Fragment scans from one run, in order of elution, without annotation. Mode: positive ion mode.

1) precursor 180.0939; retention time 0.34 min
MZ, INTENSITY %
77.0227, 8
79.0372, 6
81.0168, 4
92.0341, 6
93.0495, 6
100.9869, 6
105.0489, 6
106.0522, 58
107.0628, 12
118.0504, 5
120.0693, 77
121.0778, 100
122.0802, 22
132.0733, 6
134.0859, 9
180.0910, 11

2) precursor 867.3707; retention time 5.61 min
MZ, INTENSITY %
127.0273, 6
223.1220, 5
287.1603, 5
291.9740, 5
306.6900, 5
333.2037, 6
387.1773, 6
437.1910, 25
438.1958, 10
439.1931, 7
452.4861, 5
453.0359, 6
453.1643, 100
453.2418, 9
454.1664, 39
455.1663, 26
512.1058, 6
727.0757, 5

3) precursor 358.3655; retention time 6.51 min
MZ, INTENSITY %
77.0244, 12
102.0800, 9
105.0173, 11
106.0747, 11
151.0520, 9
151.0960, 10
161.0518, 9
169.0971, 11
202.1490, 12
221.1811, 9
238.1273, 10
296.3261, 17
299.0201, 11
302.1393, 9
340.3542, 31
340.4134, 9
341.3567, 10
358.3633, 100

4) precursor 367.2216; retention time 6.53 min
MZ, INTENSITY %
109.0548, 11
119.0821, 10
123.0689, 11
124.0601, 10
134.0891, 11
134.9330, 11
135.1096, 11
152.0750, 16
165.0841, 22
177.1239, 12
179.1351, 11
208.1389, 10
319.2575, 12
324.3294, 21
347.2538, 51
348.2583, 18
349.2581, 17
365.2644, 100

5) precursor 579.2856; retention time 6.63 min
MZ, INTENSITY %
47.9904, 8
80.9344, 6
138.1317, 9
228.1353, 8
283.2354, 7
301.1361, 100
301.1761, 11
302.1399, 28
303.1493, 7
384.2072, 7
472.0640, 6
477.2525, 7
487.0913, 7
518.4405, 6
527.0168, 9
547.1715, 6
576.3909, 7
577.2837, 9

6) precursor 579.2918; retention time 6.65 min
MZ, INTENSITY %
109.1388, 10
147.0424, 9
232.1129, 9
279.2381, 10
301.1378, 100
302.1404, 28
302.2322, 8
304.2088, 10
337.0971, 7
341.0579, 10
342.0461, 9
353.2806, 7
365.2928, 10
370.7002, 10
388.1042, 8
395.0591, 9
400.7096, 8
545.3593, 9

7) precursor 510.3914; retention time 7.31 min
MZ, INTENSITY %
83.0681, 11
86.0837, 13
104.0951, 100
105.8677, 12
124.9909, 39
125.9965, 11
153.1288, 15
166.0528, 25
184.0657, 93
184.0993, 14
185.0721, 13
271.0020, 13
334.9551, 12
337.0990, 14
338.7569, 10
365.0884, 13
366.1375, 12
510.3925, 38

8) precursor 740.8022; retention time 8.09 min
MZ, INTENSITY %
184.0629, 31
256.8167, 54
258.8130, 23
313.8144, 22
314.7771, 32
359.8637, 22
361.8666, 24
362.8237, 25
364.8221, 69
365.7862, 59
366.8204, 22
367.7777, 100
369.7772, 54
371.7712, 24
374.7419, 41
418.7904, 21
420.7835, 24
473.7906, 32

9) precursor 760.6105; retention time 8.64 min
MZ, INTENSITY %
138.8992, 14
162.1333, 15
184.0652, 15
229.8953, 16
254.8127, 16
256.8125, 17
372.7342, 14
432.6880, 25
434.6794, 26
436.6785, 17
474.3775, 46
475.3697, 23
488.6505, 15
490.6509, 20
523.3712, 15
546.6113, 25
671.5421, 15
760.6055, 100

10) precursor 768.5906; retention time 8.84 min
MZ, INTENSITY %
82.1050, 2
86.0795, 2
112.0283, 2
122.0731, 2
184.0663, 100
185.0694, 11
186.0715, 8
198.8489, 2
256.8159, 2
296.1775, 2
312.7796, 2
368.3166, 3
370.7297, 2
372.7318, 2
475.8170, 2
490.6524, 3
552.5939, 2
768.5917, 13

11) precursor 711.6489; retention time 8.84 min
MZ, INTENSITY %
81.9214, 11
124.0714, 11
146.9704, 12
168.0312, 15
173.0719, 12
198.8557, 12
336.0455, 11
337.1015, 11
343.0028, 13
367.3148, 100
368.3172, 26
369.3222, 18
369.7792, 12
371.7620, 15
380.0717, 12
382.6883, 13
466.2907, 11
492.6712, 13

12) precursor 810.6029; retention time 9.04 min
MZ, INTENSITY %
86.0849, 14
99.0720, 12
115.0597, 16
169.0712, 13
184.0664, 100
184.8800, 12
196.0648, 17
285.2130, 14
288.0097, 20
307.0207, 13
402.2476, 15
412.9632, 12
423.2253, 20
490.9250, 13
496.3266, 13
718.1781, 14
740.0779, 13
757.5188, 13

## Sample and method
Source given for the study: Porites
Instrument: maXis
Method: maXis QTOF
Data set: Coral Interface Metabolomics
Tags: Coral
